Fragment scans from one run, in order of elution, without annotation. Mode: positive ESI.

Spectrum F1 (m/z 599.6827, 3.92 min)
ions = [(89.0607,5537),(133.0866,10000),(144.0783,3494),(168.1078,1785),(177.1116,4756),(188.1027,2383),(215.1312,3950),(221.1393,2111),(243.1519,2285),(599.6765,2764)]

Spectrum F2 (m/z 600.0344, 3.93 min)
ions = [(89.0608,6040),(124.0813,1573),(133.0870,10000),(144.0766,1982),(146.0949,1105),(166.0913,1956),(177.1126,4153),(199.1254,1527),(221.1395,2499),(265.1612,1373)]

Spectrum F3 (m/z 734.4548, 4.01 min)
ions = [(89.0602,3608),(133.0876,1196),(177.0974,1159),(215.1273,7739),(216.1341,1028),(259.1541,1439),(303.1774,1626),(347.2016,1345),(717.4207,1888),(734.4589,10000)]

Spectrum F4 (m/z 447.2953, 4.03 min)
ions = [(125.0958,352),(161.1352,470),(255.2095,428),(300.0997,386),(428.3181,2834),(429.3274,772),(430.3042,445),(430.3355,554),(445.2461,411),(447.2934,10000)]

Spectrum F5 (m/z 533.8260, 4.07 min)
ions = [(80.0552,3579),(87.0445,3191),(89.0613,10000),(102.0667,2108),(124.0814,3440),(133.0855,6992),(146.0947,2830),(177.1128,6616),(199.1254,1443),(221.1402,3357)]

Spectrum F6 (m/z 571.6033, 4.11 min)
ions = [(89.0604,9106),(102.0700,2891),(124.0837,3218),(133.0872,10000),(144.0782,2217),(146.0941,1891),(155.0987,1870),(177.1157,4260),(221.1358,4087),(254.1440,1761)]

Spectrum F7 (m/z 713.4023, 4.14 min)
ions = [(135.0788,1344),(225.1289,1555),(265.1623,1459),(293.1910,1766),(311.2007,2976),(339.1949,8213),(340.1966,2264),(357.2083,10000),(358.2114,3801),(711.4099,1401)]

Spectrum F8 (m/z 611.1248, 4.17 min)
ions = [(89.0601,7280),(124.0835,4717),(133.0853,10000),(146.0946,1761),(155.1009,1761),(177.1117,6436),(199.1224,1826),(221.1345,3674),(253.1427,1761),(265.1617,3152)]

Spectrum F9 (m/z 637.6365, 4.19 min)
ions = [(87.0457,2380),(89.0613,5029),(133.0858,6396),(155.1002,2113),(177.1123,7021),(199.1333,6396),(221.1418,3066),(243.1539,2769),(247.8069,1755),(635.3626,10000)]

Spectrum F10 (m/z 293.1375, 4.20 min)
ions = [(118.1002,836),(131.0910,914),(137.1337,836),(155.1443,1332),(203.0755,836),(211.1314,1227),(226.0950,914),(233.1093,2167),(269.1183,1071),(293.1388,10000)]

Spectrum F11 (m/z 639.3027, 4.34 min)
ions = [(89.0617,2010),(133.0863,1458),(301.1564,4272),(302.1564,1423),(329.1500,1709),(401.1778,1525),(429.1651,4521),(431.1820,4138),(516.2297,2847),(639.3027,10000)]

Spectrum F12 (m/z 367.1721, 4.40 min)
ions = [(147.1202,657),(163.1129,677),(184.9498,1047),(192.0365,1068),(197.0282,760),(226.1031,677),(307.1531,3059),(308.1613,1232),(365.1606,677),(367.1686,10000)]

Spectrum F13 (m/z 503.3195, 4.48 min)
ions = [(89.0600,960),(115.0829,1007),(145.0764,913),(159.0987,1171),(177.1060,1522),(498.2862,1030),(500.2409,1382),(500.2942,1499),(501.2511,984),(503.3185,10000)]

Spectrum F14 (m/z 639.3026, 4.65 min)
ions = [(185.1098,1786),(221.1403,1758),(301.1575,4478),(329.1567,1676),(401.1648,1676),(429.1635,6289),(431.1840,4534),(516.2325,4451),(637.2855,2610),(639.3051,10000)]

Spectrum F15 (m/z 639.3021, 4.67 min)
ions = [(89.0600,1123),(269.1323,1138),(301.1554,3535),(329.1456,1154),(401.1665,1229),(429.1633,1624),(431.1808,3413),(516.2388,4143),(517.2328,1912),(639.3048,10000)]

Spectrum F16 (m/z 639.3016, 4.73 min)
ions = [(89.0592,4331),(133.0853,1726),(301.1544,4919),(302.1581,1726),(368.1834,2411),(429.1633,2345),(431.1786,2216),(503.2266,1694),(516.2435,2085),(639.3024,10000)]

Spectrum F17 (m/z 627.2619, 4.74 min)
ions = [(133.0855,1981),(155.1000,1599),(177.1156,1599),(491.2549,1146),(567.2368,1265),(624.0367,10000),(624.3939,1432),(625.0337,1742),(625.2539,3413),(627.2618,5181)]

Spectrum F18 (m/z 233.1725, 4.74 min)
ions = [(81.0738,508),(113.0586,508),(151.9382,662),(171.0195,574),(171.1389,10000),(172.1426,1523),(202.8742,353),(215.0507,618),(224.2847,729)]

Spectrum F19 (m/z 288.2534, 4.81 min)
ions = [(107.0832,733),(108.0934,602),(123.0807,550),(137.1359,1021),(168.1137,942),(178.9846,576),(227.2018,969),(242.2450,1910),(271.2414,576),(288.2551,10000)]

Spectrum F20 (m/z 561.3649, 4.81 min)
ions = [(81.0713,623),(133.0906,1055),(199.1089,1107),(310.8545,779),(436.6747,709),(499.2867,640),(525.3071,640),(536.9626,692),(559.3101,865),(561.3660,10000)]

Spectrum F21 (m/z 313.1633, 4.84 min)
ions = [(91.0552,750),(125.0671,687),(136.1260,771),(209.1064,771),(237.1108,771),(237.1538,979),(293.1799,750),(311.1900,1063),(311.2185,979),(313.1647,10000)]

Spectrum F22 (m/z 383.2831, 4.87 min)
ions = [(171.1385,10000),(172.1420,1029),(365.2530,1080)]

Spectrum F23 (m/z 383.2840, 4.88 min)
ions = [(171.1387,10000),(172.1439,1353),(365.2527,1366),(366.2558,634)]

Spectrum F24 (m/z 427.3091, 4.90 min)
ions = [(89.0611,356),(133.0871,362),(171.1387,10000),(172.1429,1052),(409.2798,1414),(410.2897,322)]

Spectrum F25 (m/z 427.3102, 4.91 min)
ions = [(171.1388,10000),(172.1422,1359),(409.2786,1131)]

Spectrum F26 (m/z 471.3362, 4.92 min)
ions = [(171.1388,10000),(172.1426,995),(453.3056,1686),(454.3092,372),(471.3357,360)]

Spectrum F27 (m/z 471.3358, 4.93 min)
ions = [(171.1388,10000),(172.1422,1229),(453.3072,1763),(454.3100,418),(471.3351,359)]

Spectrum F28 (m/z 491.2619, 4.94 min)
ions = [(166.0900,737),(171.1395,1675),(177.1315,670),(238.1978,770),(285.1345,770),(295.1943,653),(395.2464,1290),(430.3299,1709),(489.2680,10000),(491.2584,9014)]

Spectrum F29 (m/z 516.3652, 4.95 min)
ions = [(89.0609,514),(133.0859,353),(171.1390,10000),(172.1421,998),(497.3323,1696),(498.3351,363),(514.3595,1930)]

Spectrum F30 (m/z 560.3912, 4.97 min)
ions = [(89.0606,451),(133.0870,568),(171.1387,10000),(172.1421,1052),(541.3585,1832),(542.3630,483),(558.3843,3735)]

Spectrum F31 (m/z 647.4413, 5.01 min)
ions = [(89.0608,972),(133.0864,884),(171.1388,10000),(172.1420,1105),(629.4095,969),(630.4138,457),(647.4408,1681)]

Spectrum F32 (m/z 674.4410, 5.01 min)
ions = [(89.0603,667),(133.0868,594),(171.1391,10000),(172.1423,1021),(177.1125,424),(674.4462,437)]

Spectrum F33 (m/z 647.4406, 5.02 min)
ions = [(89.0606,616),(133.0857,735),(171.1390,10000),(172.1429,1349),(177.1127,445),(629.4126,781),(630.4113,530),(647.4403,1940)]

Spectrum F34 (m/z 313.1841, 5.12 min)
ions = [(91.0551,3240),(107.0866,1863),(149.0988,2024),(153.1292,1215),(185.1378,1133),(199.0454,1133),(219.8897,1498),(248.8111,1133),(269.2032,1133),(313.1811,10000)]

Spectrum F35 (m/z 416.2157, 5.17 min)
ions = [(119.0862,10000),(120.0896,1152),(135.0813,1605),(416.2141,311)]

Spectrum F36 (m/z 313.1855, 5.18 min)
ions = [(85.1009,9829),(91.0543,9650),(99.1224,6316),(121.0532,6316),(121.1041,6141),(159.0136,10000),(169.1063,7019),(171.0140,10000),(185.0247,9829),(191.1465,6844)]

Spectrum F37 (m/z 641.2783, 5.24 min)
ions = [(129.0708,1003),(199.1491,1390),(341.2109,894),(401.1987,804),(520.2598,725),(521.2408,765),(581.2592,1967),(582.2449,963),(639.3025,2394),(641.2796,10000)]

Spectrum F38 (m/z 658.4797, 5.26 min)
ions = [(89.0606,992),(117.0919,10000),(118.0941,696),(133.0902,1066),(175.1344,5918),(233.1722,4187),(291.2155,1836),(309.2307,759),(349.2567,823),(407.2968,791)]

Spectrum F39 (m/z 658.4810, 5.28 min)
ions = [(115.0752,1396),(117.0919,10000),(121.1017,885),(175.1353,5151),(233.1759,5562),(291.2165,985),(349.2657,1310),(425.3078,861),(655.3292,960),(656.3320,1035)]

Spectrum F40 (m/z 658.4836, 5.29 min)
ions = [(117.0923,10000),(175.1336,6611),(185.1512,944),(221.1441,767),(233.1750,2432),(291.2167,1534),(311.2358,685),(655.3157,673),(655.3483,1228),(656.3580,886)]

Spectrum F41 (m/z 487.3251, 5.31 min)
ions = [(119.0873,2361),(131.0870,1002),(187.1577,1145),(247.1727,3096),(413.2515,1646),(426.1461,1431),(442.1878,1234),(444.1485,1163),(485.3087,1109),(487.3244,10000)]

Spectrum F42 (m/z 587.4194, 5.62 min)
ions = [(89.0604,549),(133.0867,464),(199.1699,10000),(200.1730,1235),(569.3884,1184),(570.3961,307),(587.4202,1035)]

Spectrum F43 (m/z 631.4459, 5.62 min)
ions = [(89.0604,583),(133.0869,471),(199.1700,10000),(200.1740,1271),(613.4166,988),(614.4229,378),(631.4464,1411)]

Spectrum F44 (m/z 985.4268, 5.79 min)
ions = [(181.0985,599),(185.1310,698),(209.1307,658),(223.1500,727),(925.3951,1405),(926.4166,854),(981.4260,825),(982.4409,1592),(983.4399,2269),(985.4257,10000)]

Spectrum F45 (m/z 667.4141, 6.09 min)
ions = [(89.0598,4919),(121.0631,2063),(133.0879,10000),(165.0897,2434),(166.0924,2399),(177.1141,3809),(247.2064,3474),(407.2144,1975),(660.0808,1852),(667.4169,5166)]

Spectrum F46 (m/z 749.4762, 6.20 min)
ions = [(89.0609,3081),(133.0865,3525),(177.1129,1921),(227.2015,10000),(228.2046,1975),(746.5255,3232),(746.9722,3428),(747.4743,2418),(747.5279,1884),(747.9734,1520)]

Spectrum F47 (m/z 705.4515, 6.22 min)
ions = [(89.0606,1368),(133.0867,1921),(177.1129,942),(227.2015,10000),(228.2050,1747),(507.2784,526),(685.4749,753),(702.4995,3723),(702.9437,621),(703.5029,1779)]

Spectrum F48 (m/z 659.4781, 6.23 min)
ions = [(89.0606,924),(133.0866,1271),(177.1129,575),(227.2016,10000),(228.2047,1533),(641.4471,908),(642.4517,306),(659.4766,1569)]

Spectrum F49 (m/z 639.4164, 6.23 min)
ions = [(89.0606,715),(133.0867,944),(177.1130,490),(227.2015,10000),(228.2049,1176)]

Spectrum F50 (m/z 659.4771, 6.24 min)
ions = [(89.0604,783),(133.0867,1047),(177.1126,613),(221.1381,348),(227.2013,10000),(228.2049,1537),(641.4476,1340),(642.4521,475),(659.4761,2162)]

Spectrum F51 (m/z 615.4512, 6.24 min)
ions = [(89.0606,768),(133.0862,729),(177.1131,440),(227.2015,10000),(228.2048,1672),(597.4202,983),(598.4260,444),(615.4514,1246)]

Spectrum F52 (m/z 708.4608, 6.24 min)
ions = [(89.0611,229),(133.0873,389),(177.1131,228),(507.2788,295),(705.4211,259),(705.9272,232),(708.4592,10000)]

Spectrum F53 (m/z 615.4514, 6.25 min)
ions = [(89.0604,602),(133.0868,754),(177.1131,526),(227.2014,10000),(228.2048,1461),(597.4211,1582),(598.4247,543),(615.4508,1772)]

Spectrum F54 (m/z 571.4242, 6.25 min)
ions = [(89.0605,492),(133.0870,546),(177.1138,327),(227.2014,10000),(228.2047,1626),(553.3956,1372),(554.3983,446),(571.4241,842)]

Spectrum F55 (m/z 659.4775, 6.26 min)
ions = [(89.0606,800),(133.0868,773),(177.1129,470),(227.2015,10000),(228.2049,1924),(597.4229,360),(641.4465,831),(642.4504,311),(659.4777,1335)]

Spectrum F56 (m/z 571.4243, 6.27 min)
ions = [(89.0603,475),(133.0867,451),(227.2014,10000),(228.2044,1592),(553.3953,1263),(554.3985,388),(571.4240,828)]

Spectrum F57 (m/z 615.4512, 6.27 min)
ions = [(89.0608,700),(133.0863,618),(177.1125,402),(227.2015,10000),(228.2047,1681),(597.4217,941),(598.4258,391),(615.4498,1010)]

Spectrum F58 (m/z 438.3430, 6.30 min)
ions = [(133.0873,335),(227.2017,10000),(228.2051,1837),(421.3173,1067),(438.3453,355)]

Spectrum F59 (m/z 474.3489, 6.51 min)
ions = [(99.0792,1981),(108.0877,2045),(117.0909,10000),(175.1350,7013),(232.2144,1721),(233.1752,4221),(233.2257,2013),(307.1086,4481),(363.1698,1981),(474.3508,3084)]

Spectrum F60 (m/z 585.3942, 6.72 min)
ions = [(89.0626,573),(95.0871,351),(133.0851,606),(227.2030,832),(462.2975,476),(522.3070,900),(523.3143,399),(582.3314,2717),(583.3387,1207),(585.3979,10000)]

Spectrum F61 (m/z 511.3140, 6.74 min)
ions = [(89.0603,1436),(133.0833,909),(177.1083,858),(186.1269,535),(227.2047,824),(255.2341,8682),(256.2346,1249),(389.2608,569),(509.3017,841),(511.3180,10000)]

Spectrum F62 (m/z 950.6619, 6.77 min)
ions = [(89.0605,954),(133.0872,750),(177.1090,318),(255.2324,10000),(256.2368,1982),(950.6635,3770)]

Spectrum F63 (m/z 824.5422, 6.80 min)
ions = [(255.2330,248),(256.2354,251),(257.2393,131),(595.3377,220),(820.5900,178),(824.5422,10000)]

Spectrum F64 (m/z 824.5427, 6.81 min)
ions = [(255.2338,358),(256.2369,249),(595.3293,244),(820.5925,178),(824.5428,10000)]

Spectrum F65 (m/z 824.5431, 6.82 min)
ions = [(255.2330,382),(256.2359,201),(257.2398,167),(595.3306,155),(820.5770,146),(824.5437,10000)]

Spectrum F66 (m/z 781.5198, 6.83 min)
ions = [(779.5129,10000),(781.5193,1016)]

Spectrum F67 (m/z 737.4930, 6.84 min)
ions = [(735.4873,10000),(737.4935,1052)]

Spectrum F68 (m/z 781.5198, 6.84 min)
ions = [(779.5139,10000),(781.5204,1011)]

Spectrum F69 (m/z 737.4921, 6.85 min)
ions = [(735.4871,10000),(737.4929,1038)]

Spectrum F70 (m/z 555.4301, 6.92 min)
ions = [(89.0604,331),(133.0867,358),(255.2327,10000),(256.2362,1730),(537.3998,1508),(538.4048,500),(555.4301,718)]

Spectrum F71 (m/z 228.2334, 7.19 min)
ions = [(83.0854,1093),(84.0817,488),(186.9508,558),(211.2059,512),(211.2261,605),(228.2337,10000)]

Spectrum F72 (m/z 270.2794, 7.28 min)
ions = [(79.0538,346),(88.0768,346),(116.1115,477),(192.1128,382),(213.1696,406),(228.2345,2983),(229.2396,442),(230.2412,430),(246.7522,477),(270.2824,10000)]

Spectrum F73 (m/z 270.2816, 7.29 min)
ions = [(84.0820,335),(97.0999,431),(98.0557,447),(128.1091,479),(183.1205,303),(227.8999,335),(228.2315,2380),(229.2327,1054),(230.2421,767),(270.2798,10000)]

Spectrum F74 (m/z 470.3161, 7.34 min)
ions = [(81.0703,352),(89.0602,1111),(133.0867,727),(161.1324,352),(166.0879,499),(239.2357,1199),(240.2337,374),(283.2639,10000),(284.2706,1892),(470.3149,1698)]

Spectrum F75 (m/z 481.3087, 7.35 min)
ions = [(89.0608,1897),(131.0719,373),(133.0876,2007),(177.1124,546),(239.2393,381),(283.2638,10000),(284.2656,1207),(309.1994,301),(481.3067,8667)]

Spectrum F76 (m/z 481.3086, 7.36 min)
ions = [(89.0591,740),(133.0870,1627),(171.1356,304),(177.1133,422),(199.1704,266),(283.2654,4709),(284.2693,1774),(459.2764,237),(479.3340,375),(481.3080,10000)]

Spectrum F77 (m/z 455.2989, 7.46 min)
ions = [(123.1193,186),(135.1167,641),(156.1227,221),(207.1771,186),(209.1141,228),(249.1998,214),(269.2381,214),(395.7448,421),(422.2667,255),(455.2963,10000)]

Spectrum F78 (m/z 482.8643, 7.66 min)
ions = [(133.0829,1399),(199.1424,440),(221.1387,402),(232.1322,881),(243.1496,790),(265.1716,402),(313.2151,440),(330.2267,414),(481.3057,920),(481.3490,10000)]

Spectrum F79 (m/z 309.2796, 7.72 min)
ions = [(83.0917,1209),(121.1035,719),(147.1187,883),(216.8662,523),(309.2828,10000)]

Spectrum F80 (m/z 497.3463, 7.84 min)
ions = [(89.0583,812),(133.0853,662),(141.1687,587),(311.2944,10000),(311.3303,767),(312.3027,616),(313.2959,616),(494.5661,2856),(495.5706,3203),(497.3415,7246)]

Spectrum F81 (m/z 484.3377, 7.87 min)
ions = [(81.0326,1875),(89.0611,2245),(177.1106,1620),(209.1949,1421),(311.2957,10000),(312.2946,2386),(405.3800,1165),(481.2579,1392),(481.3592,1676),(482.3453,1449)]

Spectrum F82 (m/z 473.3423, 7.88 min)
ions = [(83.0869,475),(89.0606,1644),(95.0873,457),(115.1128,621),(133.0863,2400),(177.1139,1473),(311.2953,10000),(312.2988,3052),(324.3284,457),(471.3261,536)]

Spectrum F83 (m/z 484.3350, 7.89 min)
ions = [(89.0617,1639),(95.0876,714),(115.1124,939),(117.0900,739),(166.0925,726),(173.1532,864),(188.1038,1527),(311.2943,10000),(312.2934,1351),(481.3480,839)]

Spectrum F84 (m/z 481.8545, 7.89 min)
ions = [(89.0592,1086),(144.0768,484),(166.0935,458),(173.1514,641),(175.1321,681),(227.2002,445),(233.1801,681),(311.2569,681),(311.2951,10000),(312.2990,2225)]

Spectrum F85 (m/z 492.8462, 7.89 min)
ions = [(87.0426,330),(89.0607,2391),(90.0654,309),(95.0847,324),(133.0865,1847),(177.1117,1198),(227.2010,392),(283.2654,319),(311.2960,10000),(312.2970,2130)]

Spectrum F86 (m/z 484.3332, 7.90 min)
ions = [(85.1028,929),(89.0594,739),(95.0878,515),(133.0867,508),(173.1501,502),(210.1232,461),(311.2515,468),(311.2940,10000),(312.2971,1505),(481.3556,692)]

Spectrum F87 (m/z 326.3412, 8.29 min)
ions = [(80.9748,752),(117.9609,724),(186.2205,613),(242.2490,641),(284.2954,1782),(285.2951,557),(310.1932,613),(310.3139,724),(324.3276,891),(326.3437,10000)]

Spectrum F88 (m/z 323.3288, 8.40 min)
ions = [(84.0802,707),(113.0633,1010),(193.2004,404),(284.2544,429),(284.2985,10000),(285.2998,2046)]

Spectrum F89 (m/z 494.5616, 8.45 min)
ions = [(80.9747,502),(87.0484,734),(98.9858,1506),(133.1025,656),(135.1152,560),(183.2206,618),(237.0804,946),(238.7384,656),(478.3935,792),(494.5651,10000)]

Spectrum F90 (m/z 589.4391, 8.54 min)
ions = [(115.1129,4719),(117.0918,6733),(215.1292,2839),(227.2019,10000),(233.1736,5444),(303.1775,3037),(311.2979,7031),(339.3243,2278),(586.4337,2244),(587.4191,2311)]

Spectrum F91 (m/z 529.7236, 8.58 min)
ions = [(99.0835,1516),(115.0785,1442),(117.0916,10000),(118.0955,1276),(146.1114,1719),(175.1333,5879),(176.1350,980),(233.1758,3198),(291.2159,961),(452.3768,943)]

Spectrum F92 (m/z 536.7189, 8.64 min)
ions = [(89.0584,1462),(117.0905,1698),(175.1309,1910),(186.1258,2666),(215.1495,2170),(227.1967,1792),(281.2984,1462),(282.2812,2878),(339.3252,10000),(340.3274,7759)]

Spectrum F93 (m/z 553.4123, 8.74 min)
ions = [(85.1038,548),(115.0789,1096),(117.0890,1896),(175.1325,646),(186.1243,857),(227.1992,703),(233.1789,632),(373.3798,576),(550.6190,899),(553.4069,10000)]

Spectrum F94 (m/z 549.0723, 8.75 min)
ions = [(99.0825,1389),(101.0977,1648),(117.0925,10000),(137.1140,1825),(146.1120,2278),(175.1335,6172),(199.1689,1987),(204.1529,1212),(227.2033,1987),(233.1740,4587)]

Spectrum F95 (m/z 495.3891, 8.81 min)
ions = [(98.9846,10000),(116.9940,808),(255.2309,827),(267.1764,1038),(283.1753,1365),(327.1960,635),(343.7444,846),(435.3620,1807),(436.3082,827),(493.5504,769)]

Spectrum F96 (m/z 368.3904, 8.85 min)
ions = [(117.0943,577),(135.1090,906),(177.1119,934),(216.1841,769),(239.1590,742),(284.2947,1621),(349.3194,1154),(353.2443,797),(366.2825,659),(368.3927,10000)]

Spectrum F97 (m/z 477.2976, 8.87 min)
ions = [(80.9770,412),(98.9846,10000),(100.9881,317),(116.9966,516),(267.1739,1666),(268.1724,379),(435.3631,1349)]

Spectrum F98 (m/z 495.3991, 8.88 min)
ions = [(98.9843,10000),(100.9889,544),(157.1222,833),(201.1641,459),(257.1913,544),(267.1656,782),(435.3717,919),(449.2564,442),(493.3614,510),(495.4065,646)]

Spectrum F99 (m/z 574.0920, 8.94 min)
ions = [(81.0323,1583),(99.0833,966),(117.0915,10000),(146.1112,920),(175.1330,2805),(186.1258,1915),(233.1741,1086),(291.2191,2172),(389.3398,950),(571.4146,1086)]

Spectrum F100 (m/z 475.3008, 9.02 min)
ions = [(98.9849,10000),(116.9926,321),(251.0480,370),(267.1727,2505),(268.1717,428),(363.1709,972),(435.3637,1769),(472.3321,419),(473.3185,374)]

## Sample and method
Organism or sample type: Homo sapiens
Acquired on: maXis
Study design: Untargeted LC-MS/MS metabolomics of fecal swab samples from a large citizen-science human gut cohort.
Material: feces
Extract: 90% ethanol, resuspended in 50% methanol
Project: AmericanGut3K dataset
